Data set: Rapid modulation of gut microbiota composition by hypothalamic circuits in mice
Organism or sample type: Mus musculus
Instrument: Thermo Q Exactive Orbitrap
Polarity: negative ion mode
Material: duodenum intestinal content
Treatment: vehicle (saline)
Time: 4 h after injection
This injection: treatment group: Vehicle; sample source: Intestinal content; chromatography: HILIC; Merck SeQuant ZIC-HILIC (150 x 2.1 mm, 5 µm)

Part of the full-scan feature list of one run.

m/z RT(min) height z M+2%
182.963 31.42 2.1e4 - -
83.025 31.47 4.5e5 - -
182.923 31.47 9.2e4 - -
149.989 31.47 4.6e4 - -
212.980 31.47 3.8e4 - -
181.948 31.47 2.8e4 - -
117.930 31.47 2.1e4 - -
202.958 31.47 2.0e4 - -
92.011 31.53 4.0e4 - -
191.108 31.53 2.7e4 - -
68.014 31.53 2.6e4 - -
382.131 31.53 2.6e4 - -
283.264 31.53 2.0e4 - -
183.005 31.58 1.4e5 - -
228.979 31.58 8.0e4 - -
229.089 31.58 3.7e4 - -
125.026 31.58 3.0e4 - -
197.044 31.58 2.5e4 - -
229.937 31.58 2.4e4 - -
90.010 31.58 2.0e4 - -
132.022 31.58 1.8e4 - -
113.019 31.58 1.8e4 - -
211.036 31.63 3.2e4 - -
157.052 31.63 2.4e4 - -
91.028 31.69 1.6e5 - -
183.057 31.69 6.3e4 - -
120.022 31.69 3.5e4 - -
162.057 31.69 2.7e4 - -
74.940 31.69 2.7e4 - -
217.030 31.69 2.5e4 - -
132.869 31.74 8.4e5 - -
182.983 31.74 4.1e5 - -
137.000 31.74 5.7e4 - -
187.027 31.74 3.4e4 - -
194.083 31.74 3.2e4 - -
160.016 31.74 2.4e4 - -
121.945 31.79 8.9e5 - -
117.057 31.79 2.7e4 - -
339.927 31.79 2.7e4 - -
185.057 31.79 1.9e4 - -
